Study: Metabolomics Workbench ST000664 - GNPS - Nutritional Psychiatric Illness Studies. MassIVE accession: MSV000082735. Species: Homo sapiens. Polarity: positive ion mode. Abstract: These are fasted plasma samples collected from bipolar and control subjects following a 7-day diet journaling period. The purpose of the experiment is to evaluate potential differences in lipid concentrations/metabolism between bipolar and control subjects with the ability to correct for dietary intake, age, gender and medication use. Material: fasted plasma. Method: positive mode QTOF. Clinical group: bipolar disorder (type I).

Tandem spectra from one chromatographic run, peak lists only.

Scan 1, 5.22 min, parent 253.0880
m/z (Th): 59.0632 88.9376 114.9518 116.9682 134.9784 152.9875 195.0362 253.0905
norm. int.: 37 4 3 71 6 4 100 14

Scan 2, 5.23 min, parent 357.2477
m/z (Th): 55.0573 59.0658 82.0669 86.1002 100.1188 118.9208 121.1130 124.9940 135.9269 136.9357 162.9469 180.9606 181.9646 222.0228 236.2405 240.0269 264.2658 264.2727 284.2743 339.2358 348.2464 357.2513
norm. int.: 1 2 2 1 2 6 1 1 4 2 29 5 3 6 10 5 3 3 3 3 33 100

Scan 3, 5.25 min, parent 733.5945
m/z (Th): 184.0729 675.5425 733.5881
norm. int.: 35 100 23

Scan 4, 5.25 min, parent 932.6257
m/z (Th): 203.1038 259.1685 637.3982 639.4282 785.4463 803.4709 841.5179 859.5339 897.5809 915.5927 932.6180
norm. int.: 2 100 2 6 5 16 17 38 37 77 89

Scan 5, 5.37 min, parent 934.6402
m/z (Th): 415.1752 471.2371 527.2998 563.2283 581.2375 583.3617 619.2889 637.2997 639.4245 675.3515 693.3622 731.4153 749.4252 787.4789 805.4888 843.5396 861.5496 899.5997 917.6137 931.6362 934.6389
norm. int.: 6 8 14 4 8 3 4 12 3 7 18 12 27 3 9 2 3 1 1 1 100

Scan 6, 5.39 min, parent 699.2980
m/z (Th): 59.0618 184.0648 184.0781 195.0354 640.4369 675.5398 679.5258 697.5255
norm. int.: 5 26 26 18 32 33 66 100

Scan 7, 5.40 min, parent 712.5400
m/z (Th): 59.0628 146.9851 184.0744 500.4835 540.4671 540.4882 664.4601 700.4820 701.5646 702.5592 710.2509
norm. int.: 2 4 42 3 19 7 40 9 100 2 2

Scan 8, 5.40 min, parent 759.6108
m/z (Th): 184.0735 701.5583
norm. int.: 29 100

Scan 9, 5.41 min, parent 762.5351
m/z (Th): 184.0716 185.0753 186.0717 186.0812 500.4693 540.4858 541.4875 681.4660 701.5746 701.9685 701.9869 702.9810 703.5589 704.5640 704.6163 723.5183 724.5322 731.5258 732.0222 762.5404
norm. int.: 33 9 6 4 5 6 4 6 5 6 5 5 16 100 3 15 15 36 8 42

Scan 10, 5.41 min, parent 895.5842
m/z (Th): 184.0724 701.5580 895.5884
norm. int.: 19 100 20

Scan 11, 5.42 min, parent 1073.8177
m/z (Th): 540.4662 664.4429 664.4719 665.4697 707.5791 723.5409 724.5436 1073.8094
norm. int.: 11 5 10 6 2 100 10 42

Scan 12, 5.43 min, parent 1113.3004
m/z (Th): 184.0734 195.0375 540.4509 540.4803 664.4556 664.4839 665.4708 701.5607 723.5422 724.5527 802.4993 863.4948 1052.7513 1082.3000 1113.3031
norm. int.: 3 9 2 17 11 5 5 4 80 22 7 8 14 16 100

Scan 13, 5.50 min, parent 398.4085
m/z (Th): 59.0625 59.0861 95.0864 149.0292 236.9758 278.0307 340.3655 363.3213 381.2686 381.3369 398.4057
norm. int.: 100 2 2 3 4 2 4 2 2 7 37

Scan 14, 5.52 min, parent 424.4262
m/z (Th): 59.0632 133.0857 149.0254 239.1492 355.2515 364.1944 364.2568 364.7600 407.2919 407.3389 424.4263
norm. int.: 100 3 4 14 4 2 13 3 2 6 47

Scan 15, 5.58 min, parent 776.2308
m/z (Th): 184.0729 185.0755 207.0325 221.0811 223.0621 266.9981 281.0507 297.0797 299.0636 341.0173 355.0695 359.0331 371.1018 415.0423 429.0847 445.1186 503.1073 519.1301 717.4424 741.1902 741.2139 776.2309
norm. int.: 18 3 2 2 6 7 15 6 2 13 36 2 34 4 19 23 15 4 2 8 4 100

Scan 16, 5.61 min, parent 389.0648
m/z (Th): 116.9680 134.9788 152.9879 195.0356 371.0547 389.0660
norm. int.: 28 4 2 100 20 8

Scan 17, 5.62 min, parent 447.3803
m/z (Th): 57.0729 59.0632 71.0875 85.1031 116.9687 134.9792 141.1629 149.0236 163.1092 165.0912 166.0931 191.1101 195.0352 205.1230 253.0901 289.1809 313.2718 371.0529 389.0643 429.3691 430.3791 447.3830
norm. int.: 3 9 5 3 8 2 4 10 2 18 5 3 66 5 38 7 100 11 7 71 4 12

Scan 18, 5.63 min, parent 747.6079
m/z (Th): 184.0732 689.5578 729.5929
norm. int.: 46 100 3

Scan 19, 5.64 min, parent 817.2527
m/z (Th): 59.0628 184.0717 623.0440 711.5220 759.5481 817.2556
norm. int.: 11 2 1 1 1 100

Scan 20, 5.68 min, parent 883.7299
m/z (Th): 184.0725 437.3620 469.3301 469.3638 623.5029 671.5575 689.5592 825.5684 825.5995 883.7265
norm. int.: 20 17 21 33 4 2 100 3 5 4

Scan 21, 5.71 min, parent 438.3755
m/z (Th): 59.0638 89.0607 127.1150 133.0883 149.0244 150.0334 151.0944 177.1107 195.0411 195.1201 232.9823 232.9887 239.1490 256.9636 257.9604 378.2396 403.2502 421.2430 421.3560
norm. int.: 10 13 2 24 3 3 4 7 3 2 2 2 100 3 2 3 4 9 56

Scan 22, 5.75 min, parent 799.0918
m/z (Th): 184.0723 185.0762 217.0202 411.0465 587.0490 587.0648 605.0726 613.5385 752.5190 767.5436 781.0927 799.0859
norm. int.: 10 2 48 100 15 10 45 3 3 2 5 11

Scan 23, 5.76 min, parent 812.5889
m/z (Th): 184.0734 627.5259 754.5344 794.5894 812.5909
norm. int.: 16 10 100 2 53

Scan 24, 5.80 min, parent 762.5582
m/z (Th): 184.0735 354.2803 502.3278 573.4874 577.5192 621.4887 703.4905 703.6019 704.5759 760.0734 762.5574
norm. int.: 19 1 1 1 6 22 1 1 16 1 100

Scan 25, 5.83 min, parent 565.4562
m/z (Th): 59.0634 159.0166 195.0352 268.9485 286.9483 311.0016 329.0064 353.0378 371.0534 489.3950 505.4327 565.4480
norm. int.: 6 2 26 3 2 5 12 3 100 12 3 16

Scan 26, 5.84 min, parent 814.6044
m/z (Th): 184.0734 756.5507 814.6048
norm. int.: 15 100 16

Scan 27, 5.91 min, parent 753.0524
m/z (Th): 184.0725 542.4865 619.4703 666.4679 666.4921 667.4783 703.5754 725.5552 726.5449 743.4656 753.0472
norm. int.: 38 22 18 9 18 6 96 100 5 15 13

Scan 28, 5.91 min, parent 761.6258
m/z (Th): 184.0736 703.5723 761.6277
norm. int.: 31 100 13

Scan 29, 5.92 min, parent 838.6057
m/z (Th): 184.0739 780.5509 838.6040
norm. int.: 12 100 15

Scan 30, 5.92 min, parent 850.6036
m/z (Th): 184.0741 703.5884 780.5635 790.4849 792.5509 850.6032
norm. int.: 10 4 2 2 100 18

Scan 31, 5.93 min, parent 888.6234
m/z (Th): 184.0728 628.5363 830.5658 888.6162
norm. int.: 10 16 100 21

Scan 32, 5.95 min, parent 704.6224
m/z (Th): 86.0984 125.0008 184.0738 185.0766 686.5656 702.3101
norm. int.: 3 7 100 46 13 7

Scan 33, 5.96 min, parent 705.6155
m/z (Th): 125.0000 184.0738 185.0769 186.0784 687.5686 703.3101
norm. int.: 3 100 41 19 6 3

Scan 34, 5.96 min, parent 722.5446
m/z (Th): 184.0717 185.0768 264.2673 280.2647 346.0105 462.7966 502.4987 503.4983 520.5078 521.5161 631.0173 638.4232 652.4296 656.4280 682.4547 693.0112 693.5154 704.5585 720.2251 722.5457
norm. int.: 3 1 1 2 1 2 8 1 9 1 1 1 1 1 3 7 1 1 1 100

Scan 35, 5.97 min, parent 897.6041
m/z (Th): 184.0734 703.5711 897.5975
norm. int.: 19 100 18

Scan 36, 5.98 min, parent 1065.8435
m/z (Th): 184.0741 542.4957 666.4796 703.5707 725.5538 1065.8392
norm. int.: 14 5 16 100 75 30

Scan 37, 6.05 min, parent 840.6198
m/z (Th): 184.0738 782.5656 840.6194
norm. int.: 12 100 14

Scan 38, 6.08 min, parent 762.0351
m/z (Th): 184.0746 185.0738 500.3261 502.3205 520.5139 599.4897 621.4767 621.9194 638.4459 652.4458 682.4517 685.5547 703.5736 704.5741 732.5152 762.0441
norm. int.: 30 2 3 9 2 3 3 3 3 2 2 3 88 8 5 100

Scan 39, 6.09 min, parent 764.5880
m/z (Th): 184.0735 337.2755 623.5031 706.5359
norm. int.: 26 3 44 100

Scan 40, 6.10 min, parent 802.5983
m/z (Th): 184.0741 619.4655 743.4640 744.5534 782.5681
norm. int.: 18 7 8 100 2

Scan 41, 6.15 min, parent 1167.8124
m/z (Th): 184.0750 666.4792 692.5060 725.5528 726.5571 727.5709 733.5400 751.5636 751.5972 752.5576 753.5877 754.5380 755.5315 778.5377 782.5524 783.5737 784.5778 802.5513 804.5416 828.5536 829.5504 1167.8196
norm. int.: 4 3 2 15 3 2 2 8 4 2 2 3 2 7 2 5 2 4 8 10 3 100

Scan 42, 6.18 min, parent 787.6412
m/z (Th): 184.0729 185.0760 544.5034 668.5020 727.5706 729.5878
norm. int.: 37 2 3 2 6 100

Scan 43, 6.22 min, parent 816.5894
m/z (Th): 184.0739 185.0775 631.5570 758.5627 806.5652 807.5701 808.5753 809.5798 816.5837
norm. int.: 45 4 4 35 62 100 94 44 79

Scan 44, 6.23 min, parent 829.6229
m/z (Th): 146.9823 184.0734 624.5032 645.4831 646.4879 769.4749 770.4793 771.5683
norm. int.: 3 5 9 12 83 9 100 25

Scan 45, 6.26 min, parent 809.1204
m/z (Th): 125.0002 184.0736 185.0767 186.0777
norm. int.: 3 100 19 7

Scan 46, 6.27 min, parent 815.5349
m/z (Th): 184.0735 630.5491 757.5515 782.5678 806.5662 807.5665 808.5725
norm. int.: 28 14 6 4 100 92 3

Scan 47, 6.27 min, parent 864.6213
m/z (Th): 184.0736 806.5666 864.6188
norm. int.: 12 100 16

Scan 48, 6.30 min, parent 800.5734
m/z (Th): 86.0958 125.0002 184.0730 313.2764 478.3304 496.3193 496.3427 599.5150 742.5771 758.5618 758.5927 760.5773 782.5656 783.5579 783.5858 783.6271 784.5632 800.5765
norm. int.: 1 2 27 2 2 1 2 2 2 1 1 1 28 6 3 1 3 100

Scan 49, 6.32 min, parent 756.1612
m/z (Th): 124.9993 184.0726 185.0748
norm. int.: 2 100 9

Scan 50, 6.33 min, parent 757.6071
m/z (Th): 124.9991 184.0733 185.0758
norm. int.: 3 100 2

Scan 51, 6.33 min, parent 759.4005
m/z (Th): 86.0977 125.0000 184.0726 184.8498 184.9624 185.0751 496.3370 497.3383 576.5026 757.1319
norm. int.: 4 10 100 3 6 34 3 4 3 17

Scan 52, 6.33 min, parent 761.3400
m/z (Th): 125.0001 184.0733 185.0759 186.0777 187.0806 759.1332 759.5696
norm. int.: 4 100 44 31 4 4 3

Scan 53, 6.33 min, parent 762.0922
m/z (Th): 124.9989 184.0733 185.0762 186.0773 187.0801
norm. int.: 3 100 39 33 5

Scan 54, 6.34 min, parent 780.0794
m/z (Th): 184.0734 185.0765 575.4997 597.4813 721.4766 758.5689 759.5710 760.5720 761.5767
norm. int.: 56 7 3 14 18 66 100 52 2

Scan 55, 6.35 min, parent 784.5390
m/z (Th): 125.0003 184.0736 185.0769 186.0780 782.0549
norm. int.: 3 100 38 16 6

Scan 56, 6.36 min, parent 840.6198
m/z (Th): 184.0729 655.5632 782.5667 840.6185
norm. int.: 14 3 100 17

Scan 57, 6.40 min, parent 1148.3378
m/z (Th): 184.0731 597.4816 721.4742 758.5647 759.5718 780.5471 781.5490 1148.3346
norm. int.: 6 4 8 77 8 100 8 22

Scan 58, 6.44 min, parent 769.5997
m/z (Th): 184.0736 579.5320 580.5367 597.4822 721.4777 752.5483 758.5665 759.5706
norm. int.: 7 11 100 3 4 7 25 4

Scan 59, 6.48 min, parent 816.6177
m/z (Th): 184.0737 758.5667 816.6177
norm. int.: 14 100 15

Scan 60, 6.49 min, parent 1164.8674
m/z (Th): 184.0734 185.0771 758.5686 759.5727 760.5741 761.5754 780.5535 782.5715 784.5821 785.5839 786.5871 787.6000 809.5869 810.5853 1164.8784
norm. int.: 17 2 53 53 28 5 5 3 83 100 53 12 5 2 3

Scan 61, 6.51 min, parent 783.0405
m/z (Th): 125.0006 184.0743 185.0770 758.5627 759.5723 780.5502
norm. int.: 3 100 6 9 6 8

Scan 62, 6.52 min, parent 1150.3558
m/z (Th): 184.0744 758.5665 759.5693 784.5800 785.5821 1150.3496
norm. int.: 9 100 10 56 5 3

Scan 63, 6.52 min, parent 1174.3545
m/z (Th): 184.0734 746.5700 747.5649 758.5673 759.5784 760.5751 772.5825 780.5455 781.5532 782.5628 783.5675 784.5770 785.5798 785.6183 786.5869 804.5656 806.5630 807.5613 808.5788 809.5977 830.5563 1174.3596
norm. int.: 12 18 4 41 9 3 4 31 8 10 2 100 10 2 3 2 56 7 8 2 3 23
